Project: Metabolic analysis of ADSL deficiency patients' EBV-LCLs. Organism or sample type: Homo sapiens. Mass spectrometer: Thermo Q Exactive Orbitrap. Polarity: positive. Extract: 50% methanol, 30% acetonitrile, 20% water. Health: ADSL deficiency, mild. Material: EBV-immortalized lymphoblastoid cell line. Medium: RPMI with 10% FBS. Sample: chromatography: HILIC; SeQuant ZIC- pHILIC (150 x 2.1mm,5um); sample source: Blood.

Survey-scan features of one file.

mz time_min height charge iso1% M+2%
244.118 6.01 1.2e5 - - -
288.253 6.01 1.2e5 - - -
172.110 6.01 9.5e4 - - -
126.131 6.03 7.9e5 - - -
170.100 6.03 5.1e5 - - -
452.137 6.03 3.2e5 - - -
126.146 6.03 1.5e5 - - -
381.188 6.03 1.1e5 - - -
312.180 6.03 9.5e4 - - -
412.351 6.03 9.4e4 - - -
114.092 6.05 9.3e5 - - -
103.125 6.05 4.5e5 - - -
214.099 6.05 2.9e5 - - -
79.125 6.05 2.7e5 - - -
212.106 6.05 2.6e5 - - -
317.211 6.05 1.7e5 - - -
88.112 6.05 1.7e5 - - -
140.068 6.05 1.4e5 - - -
342.202 6.05 1.2e5 - - -
438.305 6.05 1.2e5 - - -
154.134 6.05 1.1e5 - - -
366.284 6.05 1.1e5 - - -
760.583 6.05 1.1e5 - - -
316.057 6.05 1.1e5 - - -
150.128 6.05 8.5e4 - - -
243.134 6.05 8.2e4 - - -
225.148 6.05 8.1e4 - - -
267.159 6.05 8.0e4 - - -
228.123 6.07 2.6e5 - - -
196.080 6.07 2.4e5 - - -
199.108 6.07 1.2e5 - - -
212.010 6.07 8.5e4 - - -
127.134 6.09 4.4e5 - - -
215.094 6.09 1.4e5 - - -
365.252 6.09 1.2e5 - - -
215.023 6.09 8.3e4 - - -
80.138 6.09 7.2e4 - - -
126.143 6.11 3.7e5 - - -
98.984 6.11 2.6e5 - - -
302.147 6.11 8.4e4 - - -
126.122 6.13 4.0e5 - - -
244.129 6.13 1.5e5 - - -
476.307 6.13 1.5e5 - - -
242.139 6.13 9.9e4 - - -
212.063 6.13 9.7e4 - - -
509.350 6.13 9.6e4 - - -
113.071 6.13 9.1e4 - - -
211.127 6.13 9.1e4 - - -
269.111 6.13 8.0e4 - - -
89.071 6.15 1.1e5 - - -
264.159 6.15 9.2e4 - - -
372.186 6.15 8.2e4 - - -
224.128 6.17 2.6e5 - - -
126.177 6.17 1.9e5 - - -
203.103 6.17 1.7e5 - - -
170.118 6.17 1.5e5 - - -
228.059 6.17 1.1e5 - - -
257.186 6.17 9.9e4 - - -
168.069 6.17 9.6e4 - - -
318.155 6.17 7.9e4 - - -
138.055 6.20 1.4e5 - - -
240.170 6.20 1.3e5 - - -
286.201 6.20 9.9e4 - - -
190.050 6.20 9.9e4 - - -
131.082 6.20 8.6e4 - - -
226.107 6.20 7.6e4 - - -
219.019 6.20 7.4e4 - - -
306.181 6.22 1.6e5 - - -
212.128 6.22 1.2e5 - - -
570.457 6.24 9.2e4 - - -
194.102 6.26 8.1e5 - - -
200.201 6.26 1.0e5 - - -
122.071 6.26 1.0e5 - - -
275.258 6.26 9.6e4 - - -
139.018 6.28 3.9e5 - - -
186.124 6.28 1.4e5 - - -
181.122 6.28 8.4e4 - - -
215.125 6.30 2.8e5 - - -
158.154 6.30 2.6e5 - - -
229.141 6.30 1.3e5 - - -
483.409 6.30 1.1e5 - - -
81.045 6.32 9.0e5 - - -
86.096 6.32 5.1e5 - - -
273.167 6.32 2.3e5 - - -
185.165 6.32 2.1e5 - - -
446.065 6.32 1.5e5 - - -
84.057 6.32 1.3e5 - - -
160.097 6.34 5.9e5 - - -
98.984 6.34 2.3e5 - - -
292.035 6.34 2.1e5 - - -
245.149 6.34 1.7e5 - - -
130.159 6.36 8.9e5 - - -
136.022 6.36 3.6e5 - - -
181.008 6.36 1.6e5 - - -
220.182 6.36 1.2e5 - - -
444.068 6.38 5.7e5 - - -
152.071 6.38 1.8e5 - - -
443.074 6.38 1.7e5 - - -
235.080 6.40 4.2e5 - - -
80.948 6.40 3.9e5 - - -
118.071 6.40 1.6e5 - - -
109.076 6.40 1.6e5 - - -
192.074 6.43 5.5e5 - - -
275.097 6.43 1.7e5 - - -
407.098 6.43 1.7e5 - - -
80.049 6.45 2.6e5 - - -
297.080 6.45 2.2e5 - - -
354.202 6.47 8.0e5 - - -
98.060 6.47 2.2e5 - - -
116.103 6.49 6.2e5 - - -
116.051 6.49 4.9e5 - - -
71.069 6.49 4.3e5 - - -
115.767 6.49 2.1e5 - - -
83.059 6.49 1.3e5 - - -
217.993 6.49 1.2e5 - - -
91.980 6.49 7.7e4 - - -
442.071 6.51 6.9e5 - - -
253.116 6.51 4.9e5 - - -
199.181 6.51 9.1e4 - - -
355.206 6.53 2.4e5 - - -
311.074 6.53 2.3e5 - - -
171.109 6.53 1.2e5 - - -
111.092 6.53 1.1e5 - - -
309.148 6.55 8.1e5 - - -
333.056 6.55 2.6e5 - - -
196.080 6.55 2.5e5 - - -
198.089 6.55 2.2e5 - - -
157.094 6.55 9.9e4 - - -
117.076 6.57 8.4e5 - - -
498.281 6.57 3.9e5 - - -
157.101 6.57 1.3e5 - - -
171.117 6.61 1.1e5 - - -
196.011 6.61 9.1e4 - - -
98.984 6.63 1.9e5 - - -
82.053 6.65 5.3e5 - - -
115.969 6.65 2.7e5 - - -
213.094 6.65 2.1e5 - - -
497.059 6.65 7.4e4 - - -
116.086 6.68 5.9e5 - - -
496.420 6.68 2.8e5 - - -
212.084 6.68 2.6e5 - - -
215.094 6.68 1.9e5 - - -
214.099 6.70 2.9e5 - - -
536.165 6.70 2.3e5 - - -
253.970 6.70 1.8e5 - - -
94.065 6.70 1.8e5 - - -
198.124 6.70 1.5e5 - - -
255.967 6.70 1.1e5 - - -
90.091 6.72 6.6e5 - - -
709.072 6.72 4.0e5 - - -
719.056 6.72 2.6e5 - - -
212.106 6.72 2.5e5 - - -
499.056 6.72 1.7e5 - - -
102.068 6.72 1.2e5 - - -
715.064 6.74 8.8e5 - - -
717.060 6.74 5.6e5 - - -
716.024 6.74 1.7e5 - - -
210.170 6.74 1.4e5 - - -
780.633 6.74 1.2e5 - - -
250.119 6.74 8.0e4 - - -
194.080 6.74 7.5e4 - - -
95.024 6.76 1.6e5 - - -
133.061 6.76 1.3e5 - - -
707.074 6.76 1.2e5 - - -
212.064 6.76 1.1e5 - - -
294.032 6.76 1.1e5 - - -
116.093 6.78 1.7e5 - - -
275.952 6.78 1.7e5 - - -
720.018 6.78 1.5e5 - - -
277.949 6.78 7.9e4 - - -
718.021 6.80 1.9e5 - - -
288.253 6.80 8.6e4 - - -
100.039 6.80 8.4e4 - - -
156.984 6.80 8.3e4 - - -
214.099 6.82 3.0e5 - - -
199.108 6.82 1.3e5 - - -
198.011 6.84 1.5e5 - - -
610.183 6.84 1.4e5 1 49 -
284.099 6.84 1.2e5 - - -
82.945 6.84 1.1e5 - - -
131.082 6.84 8.8e4 - - -
333.910 6.84 8.6e4 - - -
212.127 6.86 1.7e5 - - -
439.382 6.86 1.1e5 - - -
155.118 6.86 9.4e4 - - -
199.071 6.86 9.0e4 - - -
154.044 6.86 7.3e4 - - -
123.055 6.88 4.4e5 - - -
160.108 6.88 2.2e5 - - -
306.181 6.88 1.3e5 - - -
128.107 6.88 1.0e5 - - -
366.051 6.88 9.8e4 - - -
283.123 6.88 8.4e4 - - -
246.134 6.88 8.0e4 - - -
146.081 6.91 3.0e5 - - -
98.984 6.91 3.0e5 - - -
198.862 6.91 1.1e5 - - -
256.821 6.91 8.1e4 - - -
206.102 6.91 8.0e4 - - -
208.108 6.93 2.3e5 - - -
171.096 6.93 2.3e5 - - -
349.994 6.93 1.5e5 - - -
149.117 6.93 1.1e5 - - -
196.865 6.93 1.1e5 - - -
174.033 6.93 1.0e5 - - -
302.147 6.93 9.9e4 - - -
264.159 6.93 8.1e4 - - -
214.107 6.93 7.4e4 - - -
196.097 6.93 7.4e4 - - -
155.107 6.93 7.3e4 - - -
261.121 6.95 5.7e5 1 14 -
282.120 6.95 4.6e5 - - -
129.066 6.95 1.5e5 - - -
239.089 6.95 9.7e4 - - -
217.118 6.95 9.0e4 - - -
167.095 6.95 8.6e4 - - -
298.097 6.95 8.4e4 - - -
218.111 6.95 7.8e4 - - -
296.150 6.95 7.4e4 - - -
141.113 6.97 8.9e5 - - -
98.984 6.97 2.8e5 - - -
229.141 6.97 1.4e5 - - -
280.165 6.97 1.4e5 - - -
190.050 6.97 1.1e5 - - -
342.202 6.97 1.1e5 - - -
309.204 6.97 8.6e4 - - -
225.123 6.97 8.6e4 - - -
173.078 6.97 8.5e4 - - -
153.091 6.97 8.3e4 - - -
171.120 6.97 7.7e4 - - -
236.113 6.97 7.4e4 - - -
139.050 6.99 1.6e5 - - -
335.157 6.99 1.3e5 - - -
242.158 6.99 9.7e4 - - -
158.096 6.99 8.9e4 - - -
185.129 7.01 1.7e5 - - -
257.136 7.01 8.3e4 - - -
101.067 7.01 7.6e4 - - -
120.066 7.01 7.3e4 - - -
400.244 7.03 3.5e5 - - -
212.085 7.03 1.8e5 - - -
406.203 7.03 1.2e5 - - -
184.097 7.03 8.2e4 - - -
283.175 7.03 7.6e4 - - -
198.185 7.05 1.3e5 - - -
153.066 7.05 8.9e4 - - -
227.139 7.05 8.8e4 - - -
333.189 7.05 7.3e4 - - -
195.123 7.07 4.8e5 - - -
229.155 7.07 1.0e5 - - -
154.086 7.07 1.0e5 - - -
140.071 7.07 9.9e4 - - -
158.118 7.07 9.1e4 - - -
220.182 7.07 8.7e4 - - -
228.084 7.07 8.7e4 - - -
394.289 7.07 7.8e4 - - -
127.087 7.09 2.7e5 - - -
144.066 7.09 1.0e5 - - -
102.068 7.09 1.0e5 - - -
232.118 7.09 9.7e4 - - -
152.082 7.09 7.5e4 - - -
188.128 7.09 7.3e4 - - -
365.207 7.09 7.2e4 - - -
98.984 7.12 2.7e5 - - -
212.087 7.12 1.5e5 - - -
240.171 7.12 1.2e5 - - -
181.122 7.12 8.4e4 - - -
172.170 7.12 7.6e4 - - -
244.079 7.12 7.5e4 - - -
159.077 7.12 7.4e4 - - -
200.128 7.14 9.5e4 - - -
221.138 7.14 8.8e4 - - -
143.088 7.14 8.3e4 - - -
194.129 7.14 8.3e4 - - -
203.053 7.16 1.8e5 - - -
122.074 7.16 1.3e5 - - -
537.166 7.16 9.1e4 - - -
570.457 7.16 7.8e4 - - -
405.200 7.18 4.5e5 - - -
119.049 7.18 1.3e5 - - -
395.356 7.18 9.9e4 - - -
149.071 7.18 8.3e4 - - -
273.134 7.18 8.2e4 - - -
170.129 7.18 7.5e4 - - -
370.234 7.18 7.4e4 - - -
122.077 7.20 2.6e5 - - -
272.150 7.20 2.2e5 - - -
193.095 7.20 1.7e5 - - -
118.123 7.20 1.5e5 - - -
223.108 7.20 1.4e5 - - -
118.065 7.20 9.2e4 - - -
171.105 7.20 8.5e4 - - -
216.123 7.22 1.1e5 - - -
231.143 7.22 9.8e4 - - -
122.067 7.22 7.6e4 - - -
123.044 7.24 3.1e5 - - -
98.984 7.24 2.5e5 - - -
169.097 7.24 1.2e5 - - -
143.076 7.24 9.7e4 - - -
101.068 7.24 9.1e4 - - -
215.103 7.24 8.7e4 - - -
84.057 7.24 7.6e4 - - -
212.065 7.24 7.5e4 - - -
249.135 7.26 3.1e5 - - -
122.085 7.26 2.9e5 - - -
139.050 7.26 1.5e5 - - -
183.102 7.26 9.8e4 - - -
140.071 7.26 9.6e4 - - -
199.180 7.26 8.3e4 - - -
144.078 7.26 8.2e4 - - -
169.133 7.26 8.2e4 - - -
145.086 7.26 7.7e4 - - -
128.143 7.26 7.3e4 - - -
122.068 7.28 1.8e5 - - -
90.055 7.28 1.1e5 - - -
212.109 7.28 8.5e4 - - -
150.055 7.28 8.4e4 - - -
226.045 7.31 2.3e5 - - -
248.027 7.31 2.0e5 - - -
190.127 7.31 1.4e5 - - -
520.333 7.31 1.1e5 - - -
261.144 7.31 7.2e4 - - -
128.071 7.33 6.1e5 - - -
147.044 7.33 1.7e5 - - -
200.059 7.33 1.1e5 - - -
358.050 7.33 1.1e5 - - -
315.158 7.35 3.3e5 - - -
122.087 7.35 1.7e5 - - -
256.175 7.35 1.5e5 - - -
283.175 7.35 8.1e4 - - -
98.984 7.37 2.4e5 - - -
193.134 7.37 1.6e5 - - -
483.408 7.37 1.1e5 - - -
434.313 7.37 1.1e5 - - -
162.099 7.39 3.4e5 - - -
215.125 7.39 2.7e5 - - -
204.123 7.39 1.7e5 - - -
223.169 7.39 1.4e5 - - -
254.139 7.39 1.4e5 - - -
91.054 7.39 8.9e4 - - -
102.091 7.41 4.5e5 - - -
393.286 7.41 3.1e5 - - -
123.078 7.41 2.2e5 - - -
132.066 7.41 2.0e5 - - -
237.170 7.41 1.2e5 - - -
254.123 7.41 1.0e5 - - -
84.064 7.43 4.2e5 - - -
122.077 7.43 3.2e5 - - -
162.086 7.43 2.9e5 - - -
148.087 7.43 2.2e5 - - -
102.068 7.43 1.4e5 - - -
166.086 7.43 1.1e5 - - -
109.076 7.43 1.1e5 - - -
162.096 7.45 3.4e5 - - -
122.096 7.45 2.1e5 - - -
86.096 7.45 2.1e5 - - -
162.137 7.45 2.0e5 - - -
139.050 7.45 1.8e5 - - -
212.085 7.45 1.4e5 - - -
122.069 7.45 1.3e5 - - -
110.060 7.45 1.2e5 - - -
145.134 7.45 9.9e4 - - -
336.311 7.45 9.7e4 - - -
203.103 7.45 8.7e4 - - -
162.068 7.45 8.2e4 - - -
162.101 7.47 4.6e5 - - -
167.107 7.47 1.4e5 - - -
183.078 7.47 1.0e5 - - -
337.177 7.47 9.9e4 - - -
166.117 7.49 3.7e5 - - -
168.066 7.49 1.5e5 - - -
208.119 7.49 1.2e5 - - -
162.081 7.49 1.1e5 - - -
540.447 7.49 1.0e5 - - -
192.138 7.49 8.7e4 - - -
162.103 7.51 8.4e5 - - -
162.058 7.51 3.5e5 - - -
162.127 7.51 3.2e5 - - -
408.368 7.51 2.2e5 - - -
270.181 7.51 1.9e5 - - -
526.431 7.51 1.6e5 - - -
156.138 7.51 1.5e5 - - -
112.076 7.51 1.4e5 - - -
162.056 7.54 5.4e5 - - -
162.089 7.54 3.5e5 - - -
165.120 7.54 1.3e5 - - -
177.055 7.54 1.2e5 - - -
182.118 7.54 1.1e5 - - -
262.144 7.54 9.4e4 - - -
296.150 7.54 9.4e4 - - -
98.060 7.54 8.7e4 - - -
261.160 7.54 8.5e4 - - -
153.091 7.54 8.3e4 - - -
332.186 7.56 3.0e5 1 26 -
155.118 7.56 9.8e4 - - -
144.928 7.58 2.2e5 - - -
103.039 7.58 2.0e5 - - -
229.141 7.58 1.8e5 - - -
144.066 7.58 1.5e5 - - -
273.134 7.58 1.3e5 - - -
